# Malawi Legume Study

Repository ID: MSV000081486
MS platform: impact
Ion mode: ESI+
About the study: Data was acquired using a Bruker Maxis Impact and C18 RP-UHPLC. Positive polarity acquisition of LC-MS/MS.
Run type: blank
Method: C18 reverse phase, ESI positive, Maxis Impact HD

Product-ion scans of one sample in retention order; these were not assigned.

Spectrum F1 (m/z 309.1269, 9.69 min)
87.978 | 156
137.059 | 55
147.014 | 81
160.087 | 81
169.035 | 75
175.038 | 67
177.087 | 55
180.068 | 55
205.067 | 64
213.007 | 70
219.136 | 72
234.173 | 96
237.108 | 84
242.841 | 67
243.919 | 78
244.964 | 90
252.120 | 61
270.277 | 125
291.158 | 104
299.987 | 67
307.072 | 61
309.129 | 999

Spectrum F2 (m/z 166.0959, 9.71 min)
83.061 | 12
84.060 | 13
107.062 | 12
108.044 | 14
124.087 | 572
125.083 | 57
148.086 | 36
149.076 | 13
166.099 | 999

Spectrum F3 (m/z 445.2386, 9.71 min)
133.091 | 35
140.976 | 40
147.002 | 44
158.963 | 76
184.889 | 88
195.980 | 36
213.991 | 54
216.927 | 35
219.118 | 41
239.058 | 33
241.009 | 35
253.142 | 37
263.960 | 68
279.160 | 39
331.948 | 72
332.946 | 37
359.224 | 45
399.234 | 106
399.926 | 55
443.224 | 45
443.340 | 380
445.238 | 999

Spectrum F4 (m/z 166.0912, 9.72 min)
81.042 | 61
84.045 | 58
84.059 | 22
85.039 | 25
107.066 | 26
124.087 | 999
124.886 | 21
125.071 | 22
126.069 | 33
137.093 | 26
148.090 | 116
149.086 | 43
151.012 | 26
152.060 | 20

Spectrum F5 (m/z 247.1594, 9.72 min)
80.933 | 34
80.948 | 66
107.965 | 37
120.990 | 40
121.080 | 53
124.087 | 999
124.111 | 36
124.161 | 56
125.074 | 34
125.093 | 160
129.051 | 34
148.087 | 60
158.029 | 47
165.113 | 60
189.115 | 79
190.098 | 56
191.099 | 48
202.110 | 58
205.134 | 32
206.140 | 81
219.087 | 36
236.984 | 42

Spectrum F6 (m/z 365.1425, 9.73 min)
90.977 | 999
111.117 | 103
158.934 | 111
158.966 | 403
162.050 | 95
162.946 | 126
179.120 | 87
181.047 | 91
181.087 | 107
185.017 | 91
224.095 | 166
226.953 | 762
231.084 | 95
253.932 | 107
258.996 | 99
260.140 | 95
298.943 | 166
298.981 | 111
319.047 | 99
321.020 | 91
347.194 | 126
363.183 | 134

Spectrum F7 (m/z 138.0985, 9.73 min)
96.080 | 696
98.059 | 787
123.078 | 999

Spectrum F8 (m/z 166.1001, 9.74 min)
81.041 | 19
82.027 | 16
84.046 | 16
109.103 | 16
124.087 | 500
125.082 | 60
126.070 | 13
126.131 | 12
148.089 | 53
166.099 | 999

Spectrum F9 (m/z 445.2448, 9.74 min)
113.095 | 50
170.045 | 64
189.981 | 47
226.953 | 64
237.145 | 54
240.988 | 57
252.878 | 57
263.958 | 57
303.043 | 50
309.036 | 50
319.145 | 54
330.011 | 63
334.740 | 50
341.069 | 63
341.188 | 52
399.239 | 55
399.934 | 50
400.238 | 63
443.227 | 77
443.272 | 127
443.335 | 893
445.241 | 999

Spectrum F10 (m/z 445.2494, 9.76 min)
90.974 | 162
107.964 | 129
171.986 | 108
175.034 | 112
195.971 | 275
210.071 | 150
226.951 | 233
227.117 | 137
238.953 | 100
263.961 | 154
314.980 | 121
331.948 | 254
363.139 | 150
378.030 | 117
385.237 | 117
388.219 | 108
397.208 | 137
399.231 | 233
399.941 | 133
443.238 | 133
443.298 | 333
443.339 | 999

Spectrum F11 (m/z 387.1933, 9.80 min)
82.947 | 221
105.006 | 257
146.031 | 239
152.006 | 196
168.044 | 490
169.036 | 999
170.034 | 245
184.886 | 276
190.021 | 270
216.925 | 282
219.025 | 165
252.872 | 343
255.126 | 270
285.172 | 165
319.234 | 165
329.163 | 178
329.203 | 165
341.194 | 264
342.008 | 178
385.184 | 502
385.255 | 625
385.299 | 674

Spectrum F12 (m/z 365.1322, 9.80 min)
90.976 | 293
97.062 | 38
123.040 | 43
135.118 | 53
158.936 | 74
158.966 | 310
184.890 | 77
191.017 | 41
221.119 | 45
226.951 | 462
229.755 | 53
235.968 | 53
244.100 | 41
250.877 | 40
294.075 | 46
297.144 | 43
320.052 | 48
320.853 | 45
363.174 | 81
363.207 | 119
363.342 | 46
365.136 | 999

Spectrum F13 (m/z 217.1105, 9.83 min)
80.949 | 928
87.979 | 328
90.976 | 999
102.091 | 207
121.062 | 178
121.079 | 143
134.074 | 321
136.087 | 171
149.074 | 143
158.964 | 300
163.127 | 214
173.991 | 143
175.878 | 136
200.097 | 300
200.121 | 257
201.040 | 136
201.137 | 121

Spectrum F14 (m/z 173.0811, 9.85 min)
130.060 | 100
131.066 | 52
159.090 | 67
173.079 | 999

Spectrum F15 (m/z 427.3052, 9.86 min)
85.104 | 65
90.979 | 262
124.082 | 67
135.079 | 58
158.962 | 116
162.977 | 72
181.089 | 82
183.063 | 75
204.918 | 60
216.920 | 63
226.953 | 209
237.111 | 60
237.969 | 106
244.159 | 58
291.091 | 63
357.159 | 84
359.226 | 99
361.029 | 63
382.947 | 58
425.219 | 89
425.277 | 58
427.302 | 999

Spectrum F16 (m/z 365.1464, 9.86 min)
90.976 | 248
158.964 | 706
160.971 | 92
161.109 | 110
168.039 | 110
177.092 | 96
184.892 | 105
193.075 | 96
226.953 | 999
227.956 | 197
243.094 | 110
251.089 | 156
251.142 | 133
253.927 | 110
281.048 | 96
294.937 | 96
299.001 | 96
306.151 | 192
349.295 | 138
349.768 | 133
363.147 | 101
363.250 | 101

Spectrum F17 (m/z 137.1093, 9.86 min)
95.059 | 52
97.074 | 60
119.060 | 42
120.082 | 70
121.071 | 78
122.083 | 96
137.108 | 999

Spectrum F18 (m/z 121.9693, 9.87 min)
83.051 | 36
95.058 | 54
121.967 | 999

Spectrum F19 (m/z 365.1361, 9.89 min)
86.994 | 53
90.976 | 571
121.104 | 39
124.089 | 60
135.037 | 51
135.105 | 47
158.965 | 323
164.083 | 39
168.038 | 38
170.028 | 39
195.956 | 45
226.952 | 353
241.144 | 43
279.156 | 39
298.977 | 38
300.145 | 49
321.916 | 47
324.181 | 49
363.044 | 43
363.172 | 56
363.264 | 88
365.138 | 999

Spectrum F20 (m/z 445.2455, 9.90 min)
90.976 | 120
111.119 | 57
186.892 | 53
195.974 | 77
206.907 | 67
226.953 | 161
233.023 | 94
237.151 | 53
240.968 | 67
263.955 | 67
290.950 | 57
298.014 | 65
301.170 | 65
303.953 | 61
317.255 | 55
331.947 | 153
343.171 | 94
399.235 | 110
399.926 | 63
443.264 | 75
443.336 | 637
445.242 | 999

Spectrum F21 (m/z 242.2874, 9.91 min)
87.978 | 399
103.003 | 519
107.969 | 819
127.154 | 639
148.995 | 399
149.072 | 419
159.016 | 419
172.979 | 919
175.035 | 399
175.952 | 899
187.063 | 539
199.089 | 519
201.125 | 679
202.037 | 899
202.139 | 719
213.979 | 999
220.980 | 480
227.112 | 480

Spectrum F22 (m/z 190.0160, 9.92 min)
87.979 | 271
104.007 | 999
105.010 | 49
118.063 | 63
122.027 | 68
130.029 | 106
134.075 | 114
146.055 | 77
147.018 | 171
147.058 | 91
149.108 | 80
172.086 | 140
173.996 | 77

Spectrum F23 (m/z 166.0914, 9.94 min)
83.061 | 23
84.044 | 39
85.048 | 27
108.060 | 32
124.087 | 999
125.088 | 180
148.085 | 74

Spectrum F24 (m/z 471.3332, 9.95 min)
90.981 | 435
147.022 | 435
148.003 | 386
156.992 | 467
184.870 | 467
191.024 | 999
233.028 | 547
235.952 | 386
238.138 | 419
239.128 | 386
286.988 | 419
295.890 | 515
336.927 | 531
337.031 | 564
337.110 | 403
338.099 | 483
339.168 | 419
383.211 | 435
405.248 | 419
423.331 | 419
455.332 | 451
469.667 | 531

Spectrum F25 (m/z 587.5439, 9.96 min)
87.977 | 39
90.981 | 44
117.095 | 40
195.971 | 64
196.970 | 43
215.998 | 39
216.921 | 77
258.006 | 41
263.937 | 44
276.056 | 44
302.201 | 40
321.927 | 73
346.258 | 44
368.947 | 47
370.003 | 43
375.102 | 46
494.889 | 40
496.898 | 81
528.169 | 44
585.396 | 41
585.534 | 60
587.549 | 999

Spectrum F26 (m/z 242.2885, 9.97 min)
85.102 | 600
90.978 | 940
107.964 | 294
160.090 | 270
173.069 | 282
173.989 | 306
175.013 | 282
195.941 | 459
195.978 | 459
213.930 | 306
213.979 | 999

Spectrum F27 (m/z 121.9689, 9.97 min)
82.069 | 73
93.131 | 73
121.966 | 999

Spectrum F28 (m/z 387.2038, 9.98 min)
82.943 | 48
87.975 | 37
97.063 | 53
124.087 | 52
148.936 | 41
168.038 | 158
169.027 | 44
190.032 | 37
191.039 | 50
197.075 | 36
205.080 | 44
207.054 | 41
216.929 | 37
255.053 | 36
322.964 | 37
341.192 | 75
342.194 | 52
343.265 | 47
385.185 | 94
385.256 | 292
385.296 | 158
387.198 | 999

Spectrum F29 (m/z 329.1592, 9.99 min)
90.977 | 532
109.067 | 62
123.078 | 89
125.018 | 119
137.060 | 134
138.068 | 74
148.013 | 80
148.088 | 95
158.964 | 190
183.065 | 122
190.946 | 62
193.042 | 62
195.974 | 128
207.129 | 104
231.101 | 77
245.895 | 71
255.121 | 65
283.144 | 146
310.129 | 74
311.150 | 95
327.248 | 68
329.159 | 999

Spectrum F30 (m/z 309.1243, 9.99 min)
106.954 | 375
107.970 | 520
113.132 | 541
140.972 | 500
147.020 | 999
152.963 | 957
169.028 | 832
172.972 | 478
174.936 | 478
174.956 | 541
181.083 | 562
195.972 | 999
213.986 | 562
220.145 | 437
241.968 | 520
252.121 | 416
270.131 | 458
270.247 | 541
270.285 | 645
292.138 | 478
307.118 | 811
307.155 | 770

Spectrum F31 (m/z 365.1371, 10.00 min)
87.976 | 33
90.977 | 233
97.064 | 26
125.022 | 24
158.966 | 173
159.964 | 25
162.969 | 22
168.037 | 24
174.105 | 24
179.047 | 25
226.949 | 424
228.946 | 39
229.035 | 23
229.108 | 27
235.210 | 26
252.146 | 26
278.106 | 25
319.157 | 31
362.200 | 24
363.145 | 22
363.174 | 51
365.135 | 999

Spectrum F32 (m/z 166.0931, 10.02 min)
84.046 | 82
122.053 | 22
123.090 | 49
124.087 | 999
125.078 | 84
138.106 | 25
148.085 | 39
149.092 | 27
150.106 | 22

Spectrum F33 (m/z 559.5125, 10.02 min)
90.978 | 494
103.018 | 312
104.008 | 269
145.086 | 322
177.086 | 408
217.047 | 355
226.950 | 763
249.992 | 279
260.961 | 301
317.904 | 344
345.245 | 440
351.182 | 440
364.292 | 290
369.191 | 344
403.016 | 290
515.316 | 645
518.980 | 365
536.372 | 279
556.441 | 301
557.250 | 698
557.497 | 999
557.703 | 419

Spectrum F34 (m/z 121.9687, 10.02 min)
81.043 | 82
82.063 | 86
121.966 | 999

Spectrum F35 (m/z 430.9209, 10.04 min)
90.977 | 420
158.916 | 57
158.964 | 208
160.971 | 62
167.145 | 54
183.068 | 52
226.900 | 59
226.949 | 999
234.026 | 69
235.965 | 72
294.103 | 84
315.975 | 101
363.012 | 79
363.095 | 59
375.356 | 57
387.209 | 59
428.222 | 173
428.305 | 131
428.429 | 96
429.044 | 59
429.231 | 119
429.302 | 381

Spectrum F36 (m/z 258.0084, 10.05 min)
87.976 | 203
90.977 | 999
104.006 | 132
105.007 | 84
144.176 | 81
145.005 | 81
147.017 | 108
148.009 | 101
151.090 | 132
155.971 | 91
158.081 | 95
175.096 | 81
190.024 | 283
191.017 | 57
206.207 | 128
213.004 | 115
213.048 | 125
213.104 | 74
231.022 | 125

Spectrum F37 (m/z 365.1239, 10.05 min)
82.946 | 62
90.957 | 95
90.976 | 690
105.003 | 129
132.986 | 88
158.965 | 999
163.001 | 110
163.033 | 73
170.036 | 110
184.900 | 158
226.920 | 73
226.952 | 980
228.985 | 95
229.019 | 62
235.957 | 66
295.023 | 88
298.251 | 73
307.193 | 77
317.223 | 139
363.149 | 143
363.248 | 70
363.277 | 77

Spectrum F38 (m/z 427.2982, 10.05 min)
82.947 | 49
90.977 | 170
101.075 | 49
122.015 | 59
125.025 | 47
126.033 | 76
155.113 | 64
158.961 | 91
165.091 | 47
193.103 | 49
204.982 | 78
208.918 | 51
226.950 | 187
233.032 | 62
235.135 | 47
241.089 | 47
258.008 | 62
267.983 | 47
289.134 | 87
336.064 | 57
425.207 | 93
427.301 | 999

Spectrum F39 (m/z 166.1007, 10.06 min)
80.949 | 17
84.047 | 25
93.887 | 18
124.087 | 778
125.077 | 49
148.087 | 55
149.094 | 20
166.098 | 999

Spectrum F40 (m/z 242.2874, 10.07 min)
87.979 | 73
107.963 | 109
165.133 | 48
170.104 | 53
173.998 | 56
182.096 | 73
186.092 | 58
195.952 | 48
201.118 | 73
202.095 | 44
209.124 | 44
211.123 | 46
242.284 | 999

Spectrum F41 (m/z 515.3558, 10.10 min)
145.026 | 75
179.070 | 75
187.012 | 55
189.940 | 57
195.964 | 64
226.954 | 85
230.983 | 55
232.067 | 96
243.940 | 105
303.953 | 82
316.994 | 57
329.164 | 66
332.015 | 62
383.267 | 71
399.945 | 80
421.035 | 89
426.911 | 59
446.819 | 59
497.298 | 59
513.256 | 130
513.367 | 66
515.354 | 999

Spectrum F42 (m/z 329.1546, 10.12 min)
87.976 | 52
90.977 | 269
107.966 | 68
126.028 | 55
128.081 | 68
155.109 | 55
158.966 | 185
165.112 | 59
191.064 | 87
193.019 | 50
197.077 | 50
203.046 | 80
205.109 | 68
207.124 | 52
208.128 | 48
209.909 | 48
217.095 | 64
225.119 | 48
255.112 | 62
286.997 | 94
310.305 | 71
329.157 | 999

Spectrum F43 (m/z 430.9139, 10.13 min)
80.951 | 58
90.979 | 77
154.095 | 58
158.963 | 433
184.889 | 83
196.973 | 50
226.953 | 999
231.171 | 77
237.980 | 48
243.912 | 41
244.969 | 54
275.047 | 41
294.110 | 60
295.898 | 73
312.304 | 41
363.154 | 41
371.302 | 44
390.995 | 44
396.339 | 73
428.302 | 187
428.347 | 54
429.282 | 354

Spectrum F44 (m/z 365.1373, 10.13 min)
83.052 | 37
90.978 | 349
108.056 | 40
129.054 | 36
147.015 | 39
158.966 | 489
170.037 | 83
195.944 | 31
197.075 | 39
199.880 | 45
207.094 | 36
218.103 | 34
226.952 | 364
231.059 | 46
237.108 | 71
263.957 | 46
275.160 | 30
281.024 | 48
305.988 | 33
363.180 | 37
363.215 | 59
365.138 | 999

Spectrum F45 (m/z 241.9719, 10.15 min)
85.097 | 464
87.978 | 785
90.977 | 999
141.061 | 410
147.019 | 375
149.084 | 464
159.970 | 375
162.103 | 285
172.888 | 571
172.976 | 303
173.074 | 285
173.985 | 321
174.987 | 696
195.953 | 428
202.102 | 500
213.988 | 517

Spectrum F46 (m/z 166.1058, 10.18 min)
81.041 | 54
84.043 | 35
85.037 | 39
124.087 | 999
125.080 | 86
137.113 | 24
148.087 | 58
149.083 | 32
151.018 | 28

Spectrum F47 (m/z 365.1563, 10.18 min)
90.978 | 999
109.100 | 92
123.046 | 107
133.090 | 78
149.057 | 74
158.965 | 840
160.106 | 81
163.003 | 155
163.080 | 107
165.050 | 96
170.034 | 92
178.065 | 137
184.880 | 152
195.975 | 244
226.954 | 703
233.020 | 89
236.091 | 107
294.940 | 89
298.973 | 178
305.172 | 85
319.047 | 85
363.241 | 89

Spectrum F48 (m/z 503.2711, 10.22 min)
117.092 | 435
148.934 | 483
168.035 | 612
168.075 | 419
168.991 | 435
191.020 | 419
216.932 | 483
234.026 | 612
280.141 | 467
288.961 | 548
295.105 | 451
296.991 | 677
298.973 | 951
301.013 | 886
307.982 | 435
352.270 | 435
365.173 | 435
368.988 | 451
375.302 | 451
400.243 | 483
457.300 | 854
501.341 | 999

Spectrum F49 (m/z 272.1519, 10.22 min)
110.063 | 69
116.047 | 69
135.003 | 290
148.087 | 106
150.107 | 69
169.072 | 42
172.086 | 69
186.191 | 47
189.115 | 47
200.094 | 66
203.065 | 54
205.084 | 44
211.098 | 44
230.139 | 640
231.124 | 152
243.141 | 110
255.001 | 81
270.275 | 189
272.149 | 999

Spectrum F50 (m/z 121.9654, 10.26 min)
121.091 | 117
121.965 | 972
122.067 | 127
122.096 | 999

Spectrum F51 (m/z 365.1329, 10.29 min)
90.976 | 618
151.082 | 42
155.069 | 35
158.964 | 348
172.997 | 55
198.091 | 37
213.930 | 43
225.083 | 35
226.952 | 303
227.958 | 82
228.075 | 50
230.070 | 37
231.105 | 53
242.284 | 42
243.113 | 98
255.158 | 38
258.999 | 43
307.113 | 51
319.224 | 38
362.278 | 38
363.173 | 82
365.137 | 999

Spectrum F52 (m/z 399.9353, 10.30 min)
87.976 | 338
90.977 | 521
119.086 | 338
123.039 | 324
137.055 | 366
179.002 | 436
184.892 | 408
186.888 | 324
189.128 | 338
233.903 | 619
234.017 | 352
235.945 | 324
237.108 | 338
241.107 | 296
245.095 | 324
263.953 | 999
265.013 | 338
307.161 | 450
311.302 | 535
312.843 | 324
329.199 | 338
397.302 | 591

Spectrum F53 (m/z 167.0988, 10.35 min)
81.046 | 39
81.068 | 29
83.062 | 31
84.042 | 81
109.001 | 31
124.087 | 999
125.075 | 87
125.087 | 120
126.074 | 28
148.092 | 64
151.009 | 39

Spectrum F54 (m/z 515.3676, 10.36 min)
99.044 | 286
101.071 | 347
104.008 | 336
167.122 | 306
179.107 | 296
195.971 | 999
223.104 | 336
226.955 | 969
233.032 | 561
247.053 | 316
282.253 | 296
331.951 | 469
369.018 | 479
376.932 | 306
383.161 | 459
399.930 | 377
448.919 | 326
476.014 | 306
505.341 | 306
513.232 | 398
513.258 | 469
513.501 | 357

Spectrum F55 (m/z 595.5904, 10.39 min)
89.060 | 74
158.966 | 86
195.969 | 288
226.959 | 164
263.959 | 248
294.938 | 76
298.962 | 74
313.959 | 78
331.945 | 170
337.207 | 76
362.922 | 95
368.953 | 355
386.958 | 95
408.947 | 90
424.917 | 86
436.945 | 118
504.932 | 999
505.927 | 139
506.931 | 82
527.028 | 97
593.308 | 133
595.598 | 84

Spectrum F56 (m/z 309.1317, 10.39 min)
80.949 | 42
85.104 | 76
90.977 | 101
123.041 | 40
152.961 | 50
158.966 | 53
172.052 | 48
175.037 | 109
175.953 | 42
179.065 | 63
195.976 | 88
209.080 | 50
213.961 | 38
213.980 | 46
249.116 | 48
251.075 | 48
268.137 | 46
292.214 | 80
301.800 | 42
307.147 | 160
307.245 | 38
309.132 | 999

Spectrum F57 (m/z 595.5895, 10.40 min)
88.048 | 98
195.971 | 98
226.951 | 218
235.963 | 506
263.958 | 365
267.164 | 101
303.955 | 116
331.943 | 411
362.931 | 169
368.894 | 110
368.950 | 337
369.020 | 120
374.252 | 110
386.961 | 138
414.954 | 101
436.932 | 150
461.247 | 147
461.988 | 104
463.029 | 123
504.928 | 999
505.931 | 260
593.604 | 144

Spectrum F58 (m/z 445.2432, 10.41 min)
121.066 | 47
158.965 | 49
177.032 | 58
177.090 | 52
195.966 | 79
212.005 | 47
226.935 | 50
233.040 | 76
263.936 | 43
331.955 | 47
341.188 | 94
342.204 | 47
359.991 | 47
399.233 | 99
403.179 | 47
419.155 | 50
431.239 | 52
442.373 | 52
443.225 | 124
443.294 | 198
443.337 | 499
445.238 | 999

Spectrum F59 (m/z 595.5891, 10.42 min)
158.965 | 120
195.972 | 497
217.954 | 153
226.953 | 344
235.963 | 215
245.012 | 108
257.076 | 153
260.917 | 120
263.958 | 296
331.945 | 338
362.927 | 123
368.907 | 132
368.956 | 601
371.228 | 105
386.961 | 278
399.938 | 153
436.944 | 380
504.930 | 999
505.928 | 126
593.340 | 159
593.370 | 185
595.582 | 141

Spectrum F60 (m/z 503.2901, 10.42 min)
90.979 | 85
100.110 | 61
136.967 | 63
147.012 | 117
165.015 | 73
195.974 | 110
211.062 | 66
233.026 | 117
234.020 | 149
298.968 | 71
350.224 | 85
359.204 | 68
367.146 | 68
434.943 | 63
443.220 | 71
446.321 | 78
457.274 | 88
459.320 | 68
497.007 | 76
501.261 | 134
501.332 | 324
503.284 | 999

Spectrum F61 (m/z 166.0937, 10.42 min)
83.060 | 22
124.087 | 999
125.087 | 110
148.088 | 87
149.087 | 26
149.111 | 25
152.111 | 23

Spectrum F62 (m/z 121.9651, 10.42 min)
77.036 | 82
121.967 | 999

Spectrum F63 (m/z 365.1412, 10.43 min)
90.977 | 378
96.067 | 58
100.933 | 42
119.010 | 36
123.047 | 31
158.964 | 493
159.953 | 45
163.002 | 42
179.102 | 34
184.897 | 43
214.974 | 48
223.090 | 57
226.952 | 366
226.987 | 46
227.954 | 70
230.061 | 54
231.060 | 31
252.870 | 37
260.948 | 39
282.952 | 48
308.049 | 37
365.139 | 999
